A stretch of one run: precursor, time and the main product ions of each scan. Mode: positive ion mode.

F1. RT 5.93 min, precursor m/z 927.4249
TALL [above 25% of base peak] | 867.4153, 925.4428, 927.4195
MEDIUM [5-25%] | 159.1120, 311.0943, 365.2541, 628.3181, 629.3533, 644.7955, 687.3356, 748.3662, 749.3529, 805.4028, 865.3982, 867.3707, 868.3873, 869.5280, 924.5255

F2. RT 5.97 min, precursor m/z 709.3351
TALL [above 25% of base peak] | 709.3414
MEDIUM [5-25%] | 151.0854, 159.0748, 159.1095, 171.1115, 221.1390, 233.1990, 297.2511, 379.1513, 409.2410, 469.2579, 529.2831, 589.2972, 649.3172, 652.3297, 677.4378, 704.0597, 705.4246

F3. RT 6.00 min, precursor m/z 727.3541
TALL [above 25% of base peak] | 385.1761, 727.3560
MEDIUM [5-25%] | 79.0549, 87.0423, 133.0841, 265.1637, 363.1853, 386.1852, 387.1759, 426.2000, 431.2085, 607.3035, 635.0930, 635.7350, 667.3196, 668.3587, 723.4860, 725.3686

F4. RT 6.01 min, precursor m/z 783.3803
TALL [above 25% of base peak] | 781.4032, 783.3802
MEDIUM [5-25%] | 119.0831, 240.1823, 447.2596, 483.2707, 510.6013, 541.3248, 543.2927, 604.3184, 661.3761, 663.3408, 721.3715, 723.3517, 724.3580, 779.3879, 780.3724, 781.3245

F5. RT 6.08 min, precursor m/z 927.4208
TALL [above 25% of base peak] | 925.4452, 927.4207
MEDIUM [5-25%] | 133.0835, 197.1233, 305.2227, 867.4093, 923.4776, 925.5778
SHORT [below 5%] | 142.0739, 365.2544, 626.3413, 685.3622, 747.3743, 808.3939, 865.4426, 868.4047, 868.4219, 924.4655

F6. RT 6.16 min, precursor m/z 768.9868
TALL [above 25% of base peak] | 89.0593, 133.0849, 177.1102, 766.5101, 767.0042, 768.9861
MEDIUM [5-25%] | 87.0428, 131.0681, 144.0772, 166.0889, 199.1283, 227.1969, 247.2032, 291.2323, 335.2629, 407.2044, 451.2269, 760.4670

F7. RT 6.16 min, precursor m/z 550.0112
TALL [above 25% of base peak] | 89.0581, 133.0852, 155.0967, 166.0910, 177.1109, 210.1169, 291.2301, 311.2020
MEDIUM [5-25%] | 87.0445, 124.0801, 144.0766, 188.1033, 221.1368, 227.2019, 232.1354, 355.2313, 495.2600, 548.3250

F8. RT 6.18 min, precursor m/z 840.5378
TALL [above 25% of base peak] | 840.5375
MEDIUM [5-25%] | 837.5024
SHORT [below 5%] | 89.0611, 227.1985, 228.2022, 639.3610, 836.5873, 838.0054, 838.5078, 839.0020

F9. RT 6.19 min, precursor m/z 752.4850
TALL [above 25% of base peak] | 752.4867
MEDIUM [5-25%] | 749.4513, 749.9525
SHORT [below 5%] | 89.0585, 133.0854, 227.2004, 228.2037, 551.3060, 748.5294, 749.5341, 750.4513

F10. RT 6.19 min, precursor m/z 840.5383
TALL [above 25% of base peak] | 840.5376
SHORT [below 5%] | 133.0829, 227.1996, 228.2048, 639.3565, 836.5824, 837.5049, 837.5865, 837.6245, 838.0046, 838.5035

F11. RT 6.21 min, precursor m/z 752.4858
TALL [above 25% of base peak] | 752.4852
SHORT [below 5%] | 227.1989, 228.2040, 551.3058, 748.5316, 749.4527, 749.9558

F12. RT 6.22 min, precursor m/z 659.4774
TALL [above 25% of base peak] | 227.1997
MEDIUM [5-25%] | 89.0591, 133.0848, 228.2032, 641.4482, 659.4770

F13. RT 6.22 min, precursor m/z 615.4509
TALL [above 25% of base peak] | 227.1998
MEDIUM [5-25%] | 133.0853, 228.2027, 597.4201, 615.4514
SHORT [below 5%] | 598.4253

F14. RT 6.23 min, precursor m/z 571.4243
TALL [above 25% of base peak] | 227.1995
MEDIUM [5-25%] | 228.2029, 553.3950, 554.3997, 571.4241
SHORT [below 5%] | 133.0846

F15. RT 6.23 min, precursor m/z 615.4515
TALL [above 25% of base peak] | 227.1998
MEDIUM [5-25%] | 89.0592, 133.0850, 228.2030, 597.4205, 598.4251, 615.4517

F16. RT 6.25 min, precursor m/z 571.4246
TALL [above 25% of base peak] | 227.1997
MEDIUM [5-25%] | 228.2026, 553.3947, 571.4244
SHORT [below 5%] | 89.0595, 133.0849, 554.3972

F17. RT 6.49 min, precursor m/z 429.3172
TALL [above 25% of base peak] | 429.3186
MEDIUM [5-25%] | 85.0658, 119.0838, 135.1134, 147.1159, 161.1290, 177.1554, 191.1786, 227.1763, 229.1952, 231.2050, 253.2162, 289.1741, 298.2263, 324.0602, 327.2626, 409.3384, 427.3801

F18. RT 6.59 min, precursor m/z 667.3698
TALL [above 25% of base peak] | 547.3282, 607.3506, 665.3931, 667.3657
MEDIUM [5-25%] | 133.0879, 149.0975, 226.1469, 247.2490, 325.2733, 347.3343, 367.2664, 427.2766, 487.2969, 488.3116, 545.3461, 548.3279, 608.3474, 664.4525

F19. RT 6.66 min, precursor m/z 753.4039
TALL [above 25% of base peak] | 750.4702, 753.4033
MEDIUM [5-25%] | 133.0856, 453.2964, 573.3351, 633.3590, 693.3861, 749.4193, 749.4648, 751.4272
SHORT [below 5%] | 89.0580, 307.2580, 393.2910, 513.3144, 574.3374, 691.3987, 694.3918, 751.5497

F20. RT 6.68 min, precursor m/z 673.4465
TALL [above 25% of base peak] | 673.4510
MEDIUM [5-25%] | 105.0702, 203.1792, 670.4991
SHORT [below 5%] | 133.0843, 149.1333, 177.1657, 207.0123, 311.7134, 330.7417, 340.1877, 431.3257, 491.3362, 572.3432, 651.3816, 670.3787, 670.5370, 671.4352

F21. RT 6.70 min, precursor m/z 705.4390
TALL [above 25% of base peak] | 705.4382
MEDIUM [5-25%] | 124.0806, 184.0741, 702.5118, 703.0399
SHORT [below 5%] | 125.0943, 132.0803, 155.1005, 177.1121, 178.1161, 310.2617, 402.2799, 694.0216, 701.3622, 702.4177, 703.3740, 703.5341, 703.8135

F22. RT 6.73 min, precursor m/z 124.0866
TALL [above 25% of base peak] | 124.0864
MEDIUM [5-25%] | 84.0449

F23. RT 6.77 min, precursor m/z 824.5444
TALL [above 25% of base peak] | 824.5449
SHORT [below 5%] | 133.0860, 255.2316, 256.2349, 595.3256, 820.5971

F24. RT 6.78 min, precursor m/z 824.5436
TALL [above 25% of base peak] | 824.5430
SHORT [below 5%] | 255.2299, 256.2323, 257.2413, 595.3337, 820.5958

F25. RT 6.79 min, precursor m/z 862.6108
TALL [above 25% of base peak] | 255.2303, 862.6087
MEDIUM [5-25%] | 133.0856, 256.2333

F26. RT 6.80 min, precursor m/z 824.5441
TALL [above 25% of base peak] | 824.5430
SHORT [below 5%] | 255.2317, 256.2350, 595.3297, 596.3391, 820.5871, 821.5942

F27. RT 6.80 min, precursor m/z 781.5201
TALL [above 25% of base peak] | 779.5129
MEDIUM [5-25%] | 781.5234

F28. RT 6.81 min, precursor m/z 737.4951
TALL [above 25% of base peak] | 735.4878
MEDIUM [5-25%] | 737.4944

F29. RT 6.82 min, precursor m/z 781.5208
TALL [above 25% of base peak] | 779.5145
MEDIUM [5-25%] | 781.5208

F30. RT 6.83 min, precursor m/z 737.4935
TALL [above 25% of base peak] | 735.4878
MEDIUM [5-25%] | 737.4948

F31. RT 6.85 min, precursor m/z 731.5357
TALL [above 25% of base peak] | 255.2314
MEDIUM [5-25%] | 89.0592, 133.0854, 256.2340, 713.5060, 731.5355

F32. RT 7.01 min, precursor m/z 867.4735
TALL [above 25% of base peak] | 865.4962, 867.4695
MEDIUM [5-25%] | 121.1030, 227.1984, 283.2629, 284.2863, 507.3410, 567.3674, 627.3810, 628.3945, 683.4188, 687.4136, 747.4295, 805.4465, 807.4556, 863.4764, 864.5157, 864.7067

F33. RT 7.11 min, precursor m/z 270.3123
TALL [above 25% of base peak] | 270.3152
MEDIUM [5-25%] | 95.0843, 100.1139, 137.0577, 188.0985, 197.1920, 205.1881, 227.1199, 257.1879
SHORT [below 5%] | 187.0990, 229.2326

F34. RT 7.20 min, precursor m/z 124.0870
TALL [above 25% of base peak] | 124.0854
SHORT [below 5%] | 83.0588

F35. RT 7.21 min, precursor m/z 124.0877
TALL [above 25% of base peak] | 124.0871
MEDIUM [5-25%] | 123.0585, 124.0388
SHORT [below 5%] | 123.0956

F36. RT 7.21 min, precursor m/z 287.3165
TALL [above 25% of base peak] | 168.0379, 202.1013, 268.2993, 285.2924, 287.3130

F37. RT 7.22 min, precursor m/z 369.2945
TALL [above 25% of base peak] | 369.2967
MEDIUM [5-25%] | 117.0689
SHORT [below 5%] | 111.1149, 217.1494, 247.1343, 249.9453

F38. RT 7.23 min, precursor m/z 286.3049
TALL [above 25% of base peak] | 237.2051, 284.3337

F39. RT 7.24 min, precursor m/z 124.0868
TALL [above 25% of base peak] | 124.0849
MEDIUM [5-25%] | 123.0262, 123.0960
SHORT [below 5%] | 124.0412

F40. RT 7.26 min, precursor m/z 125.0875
TALL [above 25% of base peak] | 124.0868
MEDIUM [5-25%] | 125.0810
SHORT [below 5%] | 124.6697, 125.0421

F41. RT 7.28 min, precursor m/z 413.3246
TALL [above 25% of base peak] | 413.3213
MEDIUM [5-25%] | 307.2585, 410.4606, 411.4741
SHORT [below 5%] | 79.0571, 95.0848, 111.1207, 119.0823, 120.0903, 124.1135, 165.1617, 189.1553, 198.1167, 263.1429, 293.2873, 371.3887, 411.1975, 411.3699

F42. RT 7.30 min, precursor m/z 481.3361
TALL [above 25% of base peak] | 133.0853, 283.2606
MEDIUM [5-25%] | 89.0566, 145.1239, 168.1055, 197.1797, 199.1248, 232.1317, 265.1669, 284.2646, 333.2119, 353.2080
SHORT [below 5%] | 81.0719, 175.0877, 177.1059, 237.0620, 239.2167, 447.3151

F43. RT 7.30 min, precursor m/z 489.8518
TALL [above 25% of base peak] | 283.2618
MEDIUM [5-25%] | 89.0464, 102.0679, 109.1000, 133.0858, 165.0903, 177.1101, 210.1109, 233.2248, 238.2206, 239.2356, 258.1573, 284.2699, 321.1321, 487.3497, 487.3826, 488.2910, 489.8582

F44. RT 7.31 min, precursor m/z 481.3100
TALL [above 25% of base peak] | 283.2634, 481.3080
MEDIUM [5-25%] | 89.0599, 133.0852, 177.1082, 284.2675
SHORT [below 5%] | 85.0998, 90.0622, 95.0846, 175.0931, 199.1277, 309.1794, 465.3775

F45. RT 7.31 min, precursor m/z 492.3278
TALL [above 25% of base peak] | 283.2617, 284.2647
MEDIUM [5-25%] | 133.0832, 135.1159, 144.0774, 165.0934, 166.0899, 177.0931, 178.1121, 239.2367, 373.2231, 413.3357, 424.7775, 429.3559, 435.3127, 455.2989, 455.3787, 490.3829

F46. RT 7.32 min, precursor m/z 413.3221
TALL [above 25% of base peak] | 411.4739, 413.3224
MEDIUM [5-25%] | 97.0988, 107.0822, 109.0972, 119.0862, 147.0646, 161.1311, 165.1674, 168.0554, 189.1624, 207.1721, 215.1717, 217.1906, 219.1872, 351.2267, 394.3932, 411.3677

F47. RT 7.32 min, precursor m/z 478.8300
TALL [above 25% of base peak] | 177.1100, 283.2604
MEDIUM [5-25%] | 80.0542, 87.0456, 89.0583, 109.1016, 124.0826, 133.0850, 139.0823, 144.0763, 151.0719, 166.0667, 239.2367, 284.2637, 417.2923, 476.3675
SHORT [below 5%] | 107.0729, 351.6964

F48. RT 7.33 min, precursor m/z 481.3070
TALL [above 25% of base peak] | 481.3063
MEDIUM [5-25%] | 133.0858, 283.2603, 284.2625
SHORT [below 5%] | 89.0594, 107.0678, 117.0891, 124.8319, 155.0976, 177.1111, 232.1277, 239.2369, 406.1966, 470.2974, 479.3383

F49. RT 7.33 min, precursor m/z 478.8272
TALL [above 25% of base peak] | 283.2612
MEDIUM [5-25%] | 133.0833, 177.1121, 284.2603, 329.7457, 470.8280
SHORT [below 5%] | 81.0664, 173.0248, 186.1190, 190.1158, 351.1959, 408.4493

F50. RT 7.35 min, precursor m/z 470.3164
TALL [above 25% of base peak] | 89.0606, 177.1121, 187.0355, 283.2648, 284.2679, 410.7713, 467.5366, 470.3154
MEDIUM [5-25%] | 97.0985, 131.0843, 133.0803, 135.1241, 143.1086, 151.0923, 239.2394, 282.2804, 372.3686, 467.3703

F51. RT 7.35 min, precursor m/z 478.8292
TALL [above 25% of base peak] | 255.2271, 283.2625
MEDIUM [5-25%] | 89.0578, 91.0630, 96.0931, 109.1001, 144.0746, 152.0607, 171.1353, 239.2365, 255.1498, 257.2376, 284.2712, 308.2031, 315.1762, 327.1761, 377.2124, 463.2454

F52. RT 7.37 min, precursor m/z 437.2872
TALL [above 25% of base peak] | 98.9837, 437.2853
MEDIUM [5-25%] | 87.0417, 116.9979, 133.0896, 207.0540, 283.2602, 377.2728, 435.3073
SHORT [below 5%] | 83.0822, 89.0630, 159.1035, 161.1360, 178.0470, 184.1028, 267.1691, 379.1586, 435.2690

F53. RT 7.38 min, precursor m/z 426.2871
TALL [above 25% of base peak] | 81.0703, 83.0865, 87.0441, 137.1272, 141.1018, 165.0915, 178.0859, 206.1248, 234.1793, 271.2308, 283.2623, 307.2589, 315.1216, 319.2231, 353.3068, 377.2890, 382.3463, 418.3534

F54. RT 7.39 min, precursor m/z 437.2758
TALL [above 25% of base peak] | 98.9843
MEDIUM [5-25%] | 82.0690, 133.0841, 139.0724, 161.1298, 209.1298, 239.2369, 256.2311, 261.9994, 283.2625, 297.0915, 317.2392, 317.6628, 377.2586, 435.3454

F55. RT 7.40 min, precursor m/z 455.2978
TALL [above 25% of base peak] | 455.2965
MEDIUM [5-25%] | 299.1896, 336.2968, 452.3158, 453.3295
SHORT [below 5%] | 149.1931, 189.1646, 193.0690, 205.1281, 219.2035, 237.1798, 311.1965, 319.2948, 368.2996, 425.7114, 446.3452, 453.1507

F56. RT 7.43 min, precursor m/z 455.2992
TALL [above 25% of base peak] | 455.2957
MEDIUM [5-25%] | 121.0980, 135.1181, 137.0962, 188.0437, 201.1236, 215.1826, 372.2847, 416.1225, 452.5244, 453.3042, 453.3393
SHORT [below 5%] | 99.0627, 184.1764, 283.2598, 403.2907, 435.3377

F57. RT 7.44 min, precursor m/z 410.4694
TALL [above 25% of base peak] | 410.4709
MEDIUM [5-25%] | 176.1052, 177.1613, 213.2186, 231.2152, 237.2139, 241.2683, 242.2827, 323.2637, 349.3234, 350.1832, 351.2665, 408.3403

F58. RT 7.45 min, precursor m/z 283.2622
TALL [above 25% of base peak] | 283.2603
MEDIUM [5-25%] | 101.0594, 121.0996, 220.8363, 227.0817, 259.9091, 265.2474
SHORT [below 5%] | 111.1154, 133.0714, 193.1585, 219.0184, 237.2583, 241.0765, 241.8861, 242.2453, 247.2370, 261.0544

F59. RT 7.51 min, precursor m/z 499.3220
TALL [above 25% of base peak] | 83.0882, 86.1037, 111.1036, 219.0766, 236.9107, 253.1420, 256.2301, 261.2548, 264.2080, 267.1322, 293.2293, 367.1361, 409.3075, 428.8969, 438.3242, 439.3524, 465.0872, 497.3512

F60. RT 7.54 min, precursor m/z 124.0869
TALL [above 25% of base peak] | 124.0853
MEDIUM [5-25%] | 123.0876

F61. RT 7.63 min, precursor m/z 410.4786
TALL [above 25% of base peak] | 135.1106, 155.0057, 165.1505, 173.0917, 186.2121, 213.1245, 249.1622, 391.3333, 408.3612, 408.4804

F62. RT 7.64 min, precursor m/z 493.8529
TALL [above 25% of base peak] | 89.0626, 97.1044, 98.9819, 107.0671, 122.9574, 133.0816, 137.0972, 139.0860, 144.0755, 199.1312, 232.1344, 238.9532, 243.1488, 249.1767, 294.1628, 350.8826, 455.3586, 486.3412

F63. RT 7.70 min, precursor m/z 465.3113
TALL [above 25% of base peak] | 465.3157
MEDIUM [5-25%] | 122.1049, 123.1134, 133.0841, 154.9607, 163.0745, 182.1935, 207.0271, 301.0564, 329.1491, 345.2625, 347.3286, 405.2510, 405.2921, 407.1918, 445.3983, 445.7964, 463.4315

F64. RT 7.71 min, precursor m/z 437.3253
TALL [above 25% of base peak] | 98.9836, 437.3224
SHORT [below 5%] | 115.0755, 123.1157, 197.0055, 199.1707, 241.1912, 267.1648, 268.1643, 270.1902, 299.0991, 312.1892, 327.7473, 377.2719, 392.1635, 417.0648, 435.2603, 435.3089

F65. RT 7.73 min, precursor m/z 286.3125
TALL [above 25% of base peak] | 286.3114
MEDIUM [5-25%] | 86.1020, 284.2894
SHORT [below 5%] | 146.1431, 147.1170, 261.0927, 264.2502

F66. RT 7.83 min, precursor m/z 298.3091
TALL [above 25% of base peak] | 256.2608, 298.3071
MEDIUM [5-25%] | 151.1111, 163.1439, 165.1657, 195.0882, 201.0583, 242.1927, 251.7746, 252.7568, 257.2634, 279.2314, 281.0562

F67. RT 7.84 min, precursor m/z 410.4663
TALL [above 25% of base peak] | 410.4683
MEDIUM [5-25%] | 113.1280, 198.1034, 256.2034, 313.2589
SHORT [below 5%] | 81.0707, 257.1334, 273.1263, 336.3328, 368.1490, 372.8031, 388.7885, 404.6973

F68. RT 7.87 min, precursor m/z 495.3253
TALL [above 25% of base peak] | 311.2939, 495.3214
MEDIUM [5-25%] | 87.0423, 89.0578, 133.0839, 221.1361, 312.2961, 493.3520
SHORT [below 5%] | 85.1007, 95.0810, 146.0969, 173.1626, 177.1106, 243.1546, 249.2648, 474.3591, 492.5426, 493.5504

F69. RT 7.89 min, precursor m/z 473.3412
TALL [above 25% of base peak] | 133.0839, 311.2927, 312.2947
MEDIUM [5-25%] | 81.0725, 87.0453, 89.0589, 95.0824, 98.9848, 117.0864, 124.0771, 143.1047, 155.0984, 199.1248, 265.1700, 267.2697, 313.3011, 459.3019, 471.3247

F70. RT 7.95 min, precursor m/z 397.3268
TALL [above 25% of base peak] | 397.3297
MEDIUM [5-25%] | 83.0856, 116.8409, 299.1515
SHORT [below 5%] | 208.9101, 217.1375

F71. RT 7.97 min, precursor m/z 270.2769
TALL [above 25% of base peak] | 270.2784
MEDIUM [5-25%] | 85.1015, 111.1153
SHORT [below 5%] | 131.0504, 228.2418, 239.1812, 254.2488

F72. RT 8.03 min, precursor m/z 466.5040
TALL [above 25% of base peak] | 466.4983
MEDIUM [5-25%] | 133.0860, 223.0703, 227.0414, 228.2306, 240.2597, 423.1912
SHORT [below 5%] | 156.1731, 177.0900, 182.0541, 227.1924, 346.8154, 422.1858, 447.2935, 448.3504, 462.9954, 464.4270

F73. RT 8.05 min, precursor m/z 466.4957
TALL [above 25% of base peak] | 466.5011
MEDIUM [5-25%] | 312.3299
SHORT [below 5%] | 133.0845, 139.0774, 225.0430, 229.2300, 256.2651, 267.8192, 345.3003, 399.1133, 423.2171

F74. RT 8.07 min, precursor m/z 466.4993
TALL [above 25% of base peak] | 466.5031
MEDIUM [5-25%] | 242.2549
SHORT [below 5%] | 97.0983, 107.0840, 135.1032, 165.0310, 186.1783, 187.0354, 214.2118, 239.1540, 256.2556, 266.2781, 289.2879, 357.0160, 382.7375, 436.7903, 463.5142, 463.7971

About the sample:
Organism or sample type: Homo sapiens
Mass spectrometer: maXis
Preparation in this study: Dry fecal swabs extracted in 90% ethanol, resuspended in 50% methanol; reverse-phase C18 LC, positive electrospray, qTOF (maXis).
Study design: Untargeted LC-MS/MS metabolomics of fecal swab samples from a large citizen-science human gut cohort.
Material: feces
Clinical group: unhealthy (not otherwise specified)
Extract: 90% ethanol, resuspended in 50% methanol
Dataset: AmericanGut3K dataset
